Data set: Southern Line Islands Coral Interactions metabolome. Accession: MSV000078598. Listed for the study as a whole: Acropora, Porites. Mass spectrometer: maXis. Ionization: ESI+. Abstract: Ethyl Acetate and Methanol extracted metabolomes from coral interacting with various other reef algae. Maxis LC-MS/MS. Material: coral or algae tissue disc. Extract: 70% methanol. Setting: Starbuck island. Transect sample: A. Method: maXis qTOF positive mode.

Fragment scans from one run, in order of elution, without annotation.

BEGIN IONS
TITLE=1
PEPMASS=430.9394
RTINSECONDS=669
429.3668 20
429.3233 19
429.2788 16
429.2496 14
423.9755 20
374.2538 14
373.2444 28
371.2555 15
360.2480 14
358.3841 15
338.8086 26
329.2306 14
317.1614 17
301.2032 14
259.1559 14
235.1595 15
235.1167 15
233.0976 15
226.9714 28
222.1019 15
211.1260 14
205.1047 16
193.0981 14
182.1351 14
176.9849 15
158.9755 100
149.1527 17
90.9814 16
END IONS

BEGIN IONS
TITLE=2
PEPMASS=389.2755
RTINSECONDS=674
387.2629 48
387.2520 100
387.2386 52
371.2650 42
371.2343 47
349.2055 32
343.2428 35
334.2167 60
333.2168 41
331.2036 33
319.9341 38
305.1804 39
291.2130 36
277.1650 38
265.1155 35
261.1531 34
232.2384 34
207.0797 42
203.1090 37
192.0919 45
191.1084 31
189.0557 36
188.9818 32
183.9483 34
178.9854 32
161.0605 35
151.1541 34
123.0495 40
END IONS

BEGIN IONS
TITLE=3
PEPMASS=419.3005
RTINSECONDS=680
417.4228 47
417.2992 24
417.2686 100
417.1566 25
416.4258 90
361.2241 43
359.1873 29
357.2368 25
350.1985 24
349.1973 25
342.1773 32
307.1168 25
293.1335 24
273.1837 26
273.1410 25
267.1219 24
265.1509 24
253.0858 26
247.1648 24
238.1029 25
237.1180 26
235.1331 29
221.1138 27
194.0434 23
193.0410 27
123.1138 38
122.0956 24
70.9839 25
END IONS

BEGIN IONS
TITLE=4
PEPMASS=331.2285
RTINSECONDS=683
329.3189 91
329.1932 76
315.1885 76
314.2422 80
297.2325 67
293.2381 36
282.3124 67
274.1554 73
273.1610 91
270.7747 84
268.2848 69
252.7727 78
240.2672 71
237.1705 89
221.1082 80
198.0707 73
191.1709 100
161.0552 62
133.0986 78
END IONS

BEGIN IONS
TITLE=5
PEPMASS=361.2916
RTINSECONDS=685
359.2596 24
359.1991 22
358.7618 19
358.3473 22
356.9470 32
345.2074 46
343.1986 22
331.3195 25
321.9384 21
314.2036 22
305.1776 19
301.2369 25
301.1713 19
275.1055 25
251.1246 30
235.1244 22
234.1244 24
226.9472 30
221.1438 20
219.8523 19
193.1576 22
193.0912 27
191.0665 22
189.1455 24
179.0729 19
158.9652 100
138.0908 21
123.0383 24
END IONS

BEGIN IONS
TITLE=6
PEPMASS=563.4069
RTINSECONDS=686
561.4206 19
561.3563 23
561.3471 17
560.3621 15
535.2661 10
517.3762 15
517.3037 8
503.2983 9
502.3158 8
501.3945 9
493.3061 13
473.0895 8
411.2516 8
399.3152 10
363.2092 9
359.1128 9
295.1639 9
293.1294 10
291.1597 13
279.1313 8
278.2907 9
267.2754 8
265.1872 9
226.9523 100
158.9668 22
135.0346 11
122.0981 9
94.9130 9
END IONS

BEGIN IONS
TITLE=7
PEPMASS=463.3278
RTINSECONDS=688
461.3618 91
461.3127 100
461.3012 63
461.2678 90
444.2803 36
443.3577 53
418.2766 41
403.2219 39
402.3600 52
401.3478 37
401.3102 39
395.2135 39
349.2542 36
337.1712 42
333.2776 35
319.2104 36
311.1210 35
291.1377 36
270.3071 42
263.1267 36
259.1285 38
249.1786 60
249.1017 35
233.0873 36
197.0751 35
193.0863 46
144.0838 43
107.0461 39
END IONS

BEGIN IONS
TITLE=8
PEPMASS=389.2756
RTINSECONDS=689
387.2445 100
387.1670 25
341.2036 25
333.1631 39
331.2035 29
329.2390 29
320.1950 28
317.1890 26
310.0584 29
306.1350 25
299.8022 28
289.1766 26
289.1225 26
288.1587 28
279.1683 33
275.1258 26
273.1749 25
273.1519 25
219.1361 24
207.1107 34
193.0876 34
191.0311 27
190.1298 25
188.9931 25
178.9896 24
166.9922 29
131.9625 28
119.1081 26
END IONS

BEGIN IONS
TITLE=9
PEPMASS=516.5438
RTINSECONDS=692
516.5425 29
514.5534 33
514.4014 43
459.2790 26
457.3487 41
456.2852 34
451.2544 50
449.2524 43
429.3735 35
404.2874 27
404.2474 25
390.3623 25
376.1870 30
337.1060 30
331.2662 27
325.2010 29
307.2578 27
243.8354 30
226.9511 100
216.1502 28
207.1482 34
207.1024 25
193.0873 33
175.9549 35
173.0993 29
123.8820 25
123.1078 28
107.9709 26
END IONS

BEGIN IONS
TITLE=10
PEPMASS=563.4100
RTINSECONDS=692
561.5156 16
561.4448 28
561.4056 18
561.3633 23
560.5513 21
507.7613 12
501.3375 12
499.3823 11
433.2921 13
390.2404 11
376.1638 11
335.1465 12
323.1834 11
319.1598 12
307.1253 15
285.3055 12
284.2949 23
282.3369 20
276.1274 12
263.1529 11
255.1526 13
251.1322 17
226.9541 100
206.1296 13
193.0807 19
180.1752 11
158.9668 49
123.0835 14
END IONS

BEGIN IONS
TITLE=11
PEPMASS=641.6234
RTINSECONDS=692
639.6882 31
639.5723 47
639.5486 59
639.4114 100
639.3687 74
575.2534 31
573.4788 34
532.4437 29
525.3351 26
439.2871 28
413.2814 29
396.3309 26
347.1839 26
326.8938 26
311.2902 50
310.9321 26
267.1850 29
267.0516 33
231.0926 28
226.9550 74
216.9410 32
209.0835 28
195.0938 27
193.0863 35
189.1324 31
165.1738 26
150.1359 33
122.1035 32
END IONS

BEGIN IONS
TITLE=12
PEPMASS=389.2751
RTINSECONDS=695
387.2831 36
387.2415 74
370.1834 44
369.2381 36
361.2084 46
350.7837 64
341.1841 38
332.2035 40
331.2392 53
329.2643 38
329.1717 43
327.1981 49
321.1668 37
320.1546 42
315.2128 44
289.6968 40
266.8874 49
258.8618 55
236.1348 39
235.1357 100
218.1577 44
214.8979 48
202.0109 53
188.9884 36
159.0825 38
151.0748 42
149.0243 56
139.0433 40
END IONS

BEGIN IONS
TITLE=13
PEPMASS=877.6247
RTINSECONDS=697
875.6547 9
718.5461 6
686.4597 5
685.4925 5
685.4305 5
448.9879 5
362.9480 5
362.9188 5
337.1736 5
251.0717 5
242.9233 5
219.1488 5
218.2162 12
218.1054 5
217.1102 44
216.1624 5
216.1395 12
216.1068 5
215.2577 5
215.1318 100
214.1337 8
214.0285 5
213.1153 21
212.1251 13
211.0976 5
198.7840 5
158.9787 5
151.0812 5
END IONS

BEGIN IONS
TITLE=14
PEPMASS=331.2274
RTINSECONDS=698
316.3262 56
313.1975 39
290.2619 84
289.1642 63
275.1532 77
259.1393 79
252.7708 52
240.2744 55
167.8854 31
161.0651 73
136.1115 58
132.9878 45
123.1199 63
105.0706 73
91.0182 100
78.0616 61
END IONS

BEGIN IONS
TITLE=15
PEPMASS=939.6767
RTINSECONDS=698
686.4827 11
685.4668 14
664.4695 11
661.4305 9
447.9218 11
419.3229 9
362.9440 10
282.2021 11
281.1419 12
281.1115 15
280.2054 12
280.1668 13
280.1257 15
279.1700 29
279.1338 43
278.1912 9
278.1497 10
277.2377 11
277.1874 100
277.1573 27
277.1123 25
276.1693 9
275.1721 18
275.1295 12
274.1899 13
273.1787 19
226.9598 8
118.9355 9
END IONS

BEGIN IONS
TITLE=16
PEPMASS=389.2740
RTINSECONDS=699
389.2696 100
387.3385 8
387.2522 18
373.2569 7
369.2301 6
347.2691 6
343.2158 7
341.2068 7
332.2317 6
331.1985 6
329.2165 6
321.2621 6
317.1902 6
253.1563 8
251.1430 7
236.1266 6
233.1205 8
221.1644 6
215.1408 6
188.1114 8
182.0836 7
163.0786 10
159.0095 6
141.1324 5
139.0804 7
132.9983 7
123.0416 7
119.0909 5
END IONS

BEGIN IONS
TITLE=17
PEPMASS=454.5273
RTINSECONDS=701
454.5240 100
452.5129 7
449.0942 6
437.5217 10
436.5048 27
401.2223 8
384.8667 6
380.4592 6
320.7233 7
287.2305 7
282.3305 12
273.1451 7
263.1330 7
254.9768 7
254.2962 15
242.8810 6
233.1290 9
230.2655 12
228.1444 7
227.2764 6
226.2656 19
198.2375 9
197.1545 7
185.9031 6
181.0663 6
167.1211 7
161.0279 7
123.0521 7
END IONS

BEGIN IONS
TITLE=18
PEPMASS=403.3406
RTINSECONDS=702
403.3441 100
401.2896 52
389.2289 41
347.2784 40
345.2131 35
343.2891 35
343.2576 37
338.1915 39
331.2201 57
330.3075 39
305.1957 36
289.1222 34
279.1943 36
271.1252 41
261.1665 72
249.1742 38
239.1876 41
237.1111 40
218.0981 40
205.1508 40
199.0025 35
183.1390 34
181.0574 33
166.1387 33
134.1167 34
123.0882 36
123.0507 38
122.0789 33
END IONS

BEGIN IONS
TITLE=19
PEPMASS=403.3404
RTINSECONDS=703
403.3427 80
401.3553 61
401.3240 95
401.2905 100
359.3299 53
349.2260 54
346.1936 47
345.2741 47
345.2314 64
337.2271 47
331.2267 72
329.2698 52
328.2701 51
315.0057 60
314.2220 47
279.1805 58
275.1312 59
264.0528 52
257.0904 51
251.0718 53
193.0991 61
181.0592 49
177.1064 47
165.1081 52
157.0277 63
136.0868 51
135.0069 51
132.0674 63
END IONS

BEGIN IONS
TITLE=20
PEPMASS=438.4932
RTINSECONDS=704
434.1541 49
380.3038 51
348.1778 53
329.2589 53
309.1653 49
301.1978 51
295.0988 49
284.3257 49
279.9859 53
268.3278 51
268.1454 54
251.1349 57
242.2648 83
226.9600 60
214.2549 54
209.0542 55
202.0458 53
191.0522 59
183.0789 58
177.1011 57
165.1030 64
149.1354 51
123.1094 61
123.0527 100
111.1259 60
111.0462 63
110.1064 67
109.1156 57
END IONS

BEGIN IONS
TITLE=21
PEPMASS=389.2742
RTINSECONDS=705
387.2642 100
373.2574 34
372.3496 34
370.2363 41
356.2951 33
341.1971 37
333.3067 66
333.1946 40
331.3351 33
329.2220 45
319.2460 40
291.1826 34
275.1406 37
261.9412 41
253.1711 34
253.1241 34
249.1282 39
221.1348 36
194.1091 36
188.9962 37
174.1591 41
153.8775 39
147.0103 37
134.0779 35
132.0962 46
125.0306 40
123.0517 44
122.0440 33
END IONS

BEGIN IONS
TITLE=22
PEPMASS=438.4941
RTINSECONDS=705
436.3324 55
431.0701 68
376.3161 55
372.2536 68
369.2488 86
367.1901 49
365.2741 50
355.1989 58
349.3002 49
348.2853 56
333.1963 56
313.1570 52
295.1941 50
280.1453 46
273.2520 49
267.2249 46
253.1602 55
251.2226 58
242.2730 65
212.2210 100
212.1238 51
195.1171 46
186.2049 77
179.1271 61
169.0642 48
126.9923 67
123.0951 63
79.0676 51
END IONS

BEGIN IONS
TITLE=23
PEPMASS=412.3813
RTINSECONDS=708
410.4891 100
397.3522 57
394.2832 57
371.1992 99
355.2361 71
349.3371 59
343.2551 60
337.2229 56
314.2496 54
279.1532 63
273.1367 56
258.2430 61
243.0588 56
209.0964 74
206.1452 67
191.1255 54
189.1823 59
179.1217 66
172.1892 60
166.1034 56
159.1137 73
158.1682 67
148.0982 63
140.1607 60
135.1285 60
123.1215 59
123.0928 71
116.0632 56
END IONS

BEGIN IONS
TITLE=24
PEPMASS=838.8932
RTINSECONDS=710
836.5587 14
832.8898 16
768.7261 15
641.5779 15
570.2371 15
566.9030 25
540.3744 17
525.6243 14
522.6041 26
503.1985 14
501.4052 17
498.9106 40
495.5881 16
484.3262 15
431.9570 14
430.9229 100
401.3082 17
387.2508 14
365.2696 16
362.9355 47
319.2241 15
307.1638 15
295.1443 16
291.2284 15
282.1630 17
242.0885 16
226.9568 72
179.1156 16
END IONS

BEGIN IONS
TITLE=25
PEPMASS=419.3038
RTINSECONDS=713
417.2886 100
417.2526 74
417.1855 65
416.2906 37
407.2045 36
401.3145 43
361.2445 36
354.1770 34
351.2165 40
347.2663 38
331.2396 38
330.3129 38
317.1953 34
316.1752 38
313.2031 68
309.1295 34
305.2121 34
293.1342 34
290.1447 38
273.1709 36
237.1163 36
221.0431 34
199.0860 34
195.0708 35
193.0848 47
191.1033 34
189.0769 34
123.0395 37
END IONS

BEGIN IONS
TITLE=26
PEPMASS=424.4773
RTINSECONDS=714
355.2003 47
332.0044 66
319.1941 48
309.1715 45
297.3504 53
296.3409 51
289.0608 57
259.1380 62
256.8585 58
253.1082 45
238.1922 49
237.1129 51
223.2115 64
223.0896 48
221.1171 62
215.1293 52
200.2088 64
200.2016 49
190.1842 55
177.1708 49
172.1700 100
142.9366 50
137.0518 49
127.1145 55
123.1162 73
123.0389 45
101.0612 62
95.0875 48
END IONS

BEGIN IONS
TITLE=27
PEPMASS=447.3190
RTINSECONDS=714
445.3591 100
445.2847 65
416.4297 19
389.2391 21
387.1965 26
386.7827 18
379.1911 32
373.2881 22
366.1621 22
361.2292 29
359.2028 18
321.2421 19
315.2027 19
304.2288 20
277.1413 29
277.0930 21
275.1284 24
265.1763 19
228.9514 24
226.9481 19
221.0875 21
193.0826 20
182.0844 19
181.0840 21
179.1074 19
159.9633 21
158.9660 21
121.0840 24
END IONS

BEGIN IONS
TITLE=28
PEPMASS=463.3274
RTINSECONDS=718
461.3551 100
461.2865 69
420.8279 32
416.2714 26
403.2927 29
401.3139 44
400.2221 28
397.1858 29
393.2250 28
375.2773 41
373.3589 26
371.2506 42
363.2922 47
359.2670 27
351.1681 31
319.0626 29
293.1563 34
259.0419 29
252.1497 28
242.9836 28
242.9371 26
233.1142 29
211.0645 28
175.0814 28
166.1185 26
158.9630 29
137.0554 26
93.0566 28
END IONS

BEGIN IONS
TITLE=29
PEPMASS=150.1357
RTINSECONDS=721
136.1098 42
135.1316 36
135.1029 100
134.0981 35
133.0787 39
132.0787 28
122.0825 38
121.0839 30
120.0794 70
118.0500 40
107.0766 39
106.0677 32
93.0429 46
92.0396 29
END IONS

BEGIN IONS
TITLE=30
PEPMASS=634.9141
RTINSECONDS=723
633.3825 7
631.5915 8
631.5085 7
620.7272 5
618.5175 5
614.4946 5
579.4495 5
532.5135 5
520.6066 6
499.3826 7
457.2376 5
447.3999 6
381.1856 6
362.9471 12
355.2221 5
349.2638 5
325.1949 9
309.1992 6
308.2502 7
297.1175 5
294.9574 8
263.1432 5
245.0797 5
233.1224 5
226.9622 100
215.1538 7
158.9700 12
133.0925 6
END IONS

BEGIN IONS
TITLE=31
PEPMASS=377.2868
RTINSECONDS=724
375.3865 36
375.3396 43
375.2583 100
359.2248 41
357.2394 35
345.1914 38
321.1302 35
317.2754 37
307.2132 38
289.1976 36
264.1807 37
261.1645 42
256.2726 35
245.1701 38
239.0935 37
233.0901 44
211.1135 51
209.1544 50
209.0853 45
207.1872 37
207.1127 37
193.0995 44
139.0804 34
135.1255 35
125.1124 35
122.1029 42
107.9706 36
107.0873 38
END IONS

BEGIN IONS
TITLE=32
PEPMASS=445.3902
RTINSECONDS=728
445.3856 100
443.3887 36
443.3389 37
399.2614 15
396.0492 17
389.3308 16
379.1684 16
359.3261 30
331.1810 19
319.2110 17
296.3635 15
292.2625 16
291.2561 15
277.1547 18
263.1207 15
243.9436 20
242.9406 15
235.1519 16
205.0780 19
189.9911 15
180.1225 14
178.9864 15
158.9709 42
148.0555 15
137.0987 17
132.1132 15
121.0729 18
109.1105 15
END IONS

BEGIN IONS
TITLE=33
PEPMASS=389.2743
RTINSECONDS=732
389.2748 100
387.3164 8
387.2825 14
387.2271 23
345.2962 7
329.1711 8
323.1819 7
319.1832 9
318.0605 8
303.2281 8
287.2151 7
277.1604 7
263.1715 8
261.1494 7
237.1225 8
221.8703 9
219.1510 13
209.1206 7
209.0854 8
203.1137 7
191.0802 10
165.0986 16
164.0848 8
161.1027 7
149.1266 10
149.0330 8
136.0971 10
123.0465 8
END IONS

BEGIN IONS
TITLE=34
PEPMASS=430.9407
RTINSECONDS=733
429.3618 15
429.2729 33
428.3366 14
414.4628 15
401.2863 14
373.2648 14
370.3365 16
342.2690 15
341.2313 16
331.2654 19
306.1711 15
279.2188 15
226.9654 25
219.1769 16
207.1042 13
206.1801 14
191.0768 14
177.0005 16
175.0411 17
173.0638 15
173.0324 15
172.1277 15
165.0955 14
158.9709 100
155.1183 15
115.0744 16
110.0676 14
90.9799 28
END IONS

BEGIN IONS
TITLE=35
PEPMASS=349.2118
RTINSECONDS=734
347.2850 41
347.2104 91
346.3723 41
306.9691 39
303.1971 37
292.1652 34
288.2102 32
283.7638 43
283.1673 51
273.1293 31
263.1950 46
259.1870 59
257.1466 33
235.1429 100
222.1306 37
216.1874 45
213.0208 53
207.1501 43
205.1325 39
193.0906 44
190.0739 44
180.1177 33
179.1573 47
178.9975 35
177.9153 39
163.0787 38
109.1008 48
106.0805 47
END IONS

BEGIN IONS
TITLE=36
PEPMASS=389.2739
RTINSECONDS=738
389.2692 100
387.2332 13
373.2379 10
334.2927 10
333.2128 8
331.2754 8
329.1703 9
319.1935 9
315.2091 9
313.2051 9
296.3435 8
290.1572 10
247.1478 8
247.1040 9
234.1255 8
232.1137 10
203.1173 11
201.9616 10
195.0826 8
188.1616 9
184.9899 14
181.1165 9
178.9932 14
164.8971 9
137.0702 10
125.0646 10
123.0980 9
123.0453 11
END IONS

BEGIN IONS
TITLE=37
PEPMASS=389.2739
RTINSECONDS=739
387.3145 52
387.2514 100
387.2107 66
374.2184 45
355.3906 58
331.2036 41
321.1906 44
317.2043 41
311.0942 56
291.1672 47
289.2315 48
275.2023 43
260.1492 58
254.0029 46
249.1978 40
245.1329 46
237.1282 41
223.1376 55
217.1633 44
216.1028 51
207.0731 53
206.0890 41
184.8963 46
182.0010 48
178.9847 46
161.1432 47
148.1149 43
125.0219 53
END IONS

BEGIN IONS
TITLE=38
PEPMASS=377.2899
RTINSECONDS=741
375.3441 35
375.2562 100
374.3675 20
359.2729 19
359.2270 23
320.1311 21
319.1545 26
319.1063 19
311.1986 22
309.1444 23
308.1898 23
298.2052 19
291.1293 25
279.1913 27
275.1619 44
250.1122 19
249.1247 23
247.1808 21
233.1171 21
223.0894 21
220.0083 19
207.1445 25
193.1236 24
193.0834 23
188.9832 21
165.1263 27
163.0839 22
108.0808 22
END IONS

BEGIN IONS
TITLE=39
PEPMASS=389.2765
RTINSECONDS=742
387.2354 95
349.3246 58
347.2185 53
334.1551 57
331.2869 51
331.1927 100
321.2244 64
286.2721 63
285.0476 55
277.1406 63
259.1887 54
257.1387 57
256.1630 54
255.0556 53
251.0976 61
250.0453 68
237.1185 66
233.1347 57
231.8570 51
215.1371 58
207.1060 64
205.1003 62
191.0596 59
189.0319 55
178.9891 53
178.9250 67
177.1721 61
137.0643 54
END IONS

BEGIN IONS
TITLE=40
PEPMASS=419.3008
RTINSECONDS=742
417.3158 100
417.2636 84
417.2250 32
401.3508 28
401.3098 32
374.6707 47
373.2850 28
371.2419 28
364.2722 30
359.3392 35
331.3123 29
318.3413 39
315.2168 29
293.1186 33
287.1821 32
285.9859 40
279.1539 27
275.1742 30
273.1584 29
251.1512 35
226.9582 28
216.9274 30
158.9634 30
149.1113 40
135.0861 28
121.1042 29
121.0670 56
108.0825 32
END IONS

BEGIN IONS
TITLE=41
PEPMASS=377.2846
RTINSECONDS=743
375.2389 100
359.2184 28
357.2294 24
353.1257 35
335.1819 32
320.2121 31
317.2237 29
315.1674 30
309.1715 31
307.1554 33
303.1812 34
280.0891 34
275.1709 30
275.1214 44
273.1573 33
269.1228 33
261.1502 44
237.9642 26
237.1512 30
233.1529 32
207.1406 28
180.1118 43
179.0795 31
177.1642 37
177.0821 48
163.0427 27
125.0205 39
107.9688 30
END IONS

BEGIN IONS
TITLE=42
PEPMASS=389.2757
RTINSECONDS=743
387.2402 100
387.1607 44
370.2750 42
333.1982 47
333.1747 36
331.2111 40
331.1538 52
327.1868 38
326.3269 38
313.1837 44
289.1206 36
274.2200 39
273.1367 53
256.8348 37
256.1304 42
252.1293 47
252.0914 38
235.0983 38
223.8616 35
207.1085 48
203.1099 38
200.8998 43
188.9811 44
178.9958 38
166.0883 36
163.0753 39
149.0287 41
135.1042 36
END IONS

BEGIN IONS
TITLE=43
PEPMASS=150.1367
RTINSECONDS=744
140.1193 5
137.1120 43
136.1031 67
135.1100 81
134.9631 41
134.0998 100
133.0795 60
130.0783 50
124.0656 23
121.0898 36
120.0829 41
119.0580 9
107.0768 28
106.0680 12
105.0475 41
104.0483 42
98.1215 40
93.0683 38
66.9639 28
END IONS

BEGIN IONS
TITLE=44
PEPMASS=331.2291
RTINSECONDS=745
329.1950 67
327.2867 47
322.6509 59
314.1627 61
289.1028 31
287.1601 82
276.1640 41
274.1862 59
272.1237 51
252.7705 65
252.3119 100
240.2187 69
223.1290 73
219.0596 78
213.1162 35
209.0861 80
205.0876 76
201.8737 65
197.8947 39
197.8219 35
193.0885 57
179.1503 84
164.1135 80
161.1336 71
158.1010 51
153.0910 80
123.0873 84
118.0651 47
END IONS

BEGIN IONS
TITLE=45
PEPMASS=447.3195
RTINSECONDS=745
445.3662 100
445.2834 49
445.2778 52
445.1929 33
444.3171 29
401.3922 29
390.2218 30
385.1271 30
384.2683 31
376.2072 29
371.2333 31
364.2245 33
348.1814 33
341.2231 32
319.2456 31
247.0596 29
245.0739 29
242.9348 34
229.0576 31
221.1562 29
221.1255 43
205.9037 33
194.1162 31
194.0912 35
188.9897 29
177.0228 31
123.0807 29
107.9723 32
END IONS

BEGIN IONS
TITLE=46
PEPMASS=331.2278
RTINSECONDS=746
315.1822 61
289.0511 33
283.1462 100
276.1830 45
275.2047 43
275.1358 49
273.1515 64
263.1071 61
241.2834 55
240.2827 55
233.2025 49
231.1402 43
203.1051 49
189.8904 70
145.0978 55
135.0525 52
121.1097 66
END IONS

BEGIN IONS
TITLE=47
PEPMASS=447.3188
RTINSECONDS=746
445.3712 100
445.2931 47
431.3264 25
405.0640 21
387.2990 38
379.2078 21
361.2415 29
349.2061 23
334.2830 21
323.1721 24
318.1822 23
315.1892 21
279.1934 21
277.1435 23
263.1556 27
261.1607 22
259.0261 38
231.8579 22
205.1668 21
197.1221 21
182.1997 21
178.9939 27
177.1123 21
160.9791 22
157.8329 24
151.1487 27
108.0836 21
107.9719 26
END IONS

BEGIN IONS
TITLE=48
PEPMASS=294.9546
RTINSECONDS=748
293.1821 26
293.1318 29
275.1247 24
265.9681 19
249.1178 29
245.0413 24
238.1179 17
235.1999 30
235.1419 28
235.0717 29
227.1324 27
227.0694 19
226.9543 66
223.0563 29
207.1394 22
195.0673 35
181.1019 35
179.0693 29
176.0987 22
175.1096 22
164.0844 30
160.9912 19
158.9670 100
155.0839 26
139.0739 42
123.0415 53
121.1050 45
111.0458 28
END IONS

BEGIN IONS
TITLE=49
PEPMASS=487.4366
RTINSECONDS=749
485.8110 46
485.3940 100
485.3460 60
469.3380 55
434.2720 44
429.3289 51
423.4892 40
417.3756 47
409.7177 43
375.3315 42
374.2721 43
373.2486 38
294.1339 39
293.2061 38
281.1532 52
278.1463 39
277.1839 40
253.1133 39
251.1348 41
249.0794 39
238.1172 39
226.9487 39
206.1218 40
175.0438 39
161.0943 43
137.0598 42
131.0843 47
123.0434 56
END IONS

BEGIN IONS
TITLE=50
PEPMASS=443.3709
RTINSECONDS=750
441.7659 69
441.3166 90
399.2222 69
397.2719 67
389.2517 67
384.1478 67
359.1942 66
357.2428 69
348.7095 67
345.2149 79
345.1900 69
341.2077 100
315.1838 82
312.8876 82
295.2067 80
286.1600 75
279.2328 74
275.2076 85
247.1293 67
226.9517 67
214.0521 71
179.1087 75
147.0455 72
123.1237 90
123.0773 66
123.0431 67
121.0630 66
111.0853 71
END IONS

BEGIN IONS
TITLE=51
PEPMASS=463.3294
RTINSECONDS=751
461.3613 73
461.3297 100
461.2904 96
429.2045 41
423.2135 45
419.2657 41
405.2189 42
401.3275 61
391.2281 50
363.2386 41
349.2751 45
347.1825 41
345.1791 44
337.1661 47
333.2826 72
290.2850 43
277.1140 49
263.1555 48
249.1834 43
233.0545 44
222.0928 44
207.1454 49
203.0323 41
137.0851 55
135.1230 47
123.0465 41
97.1014 42
77.9225 57
END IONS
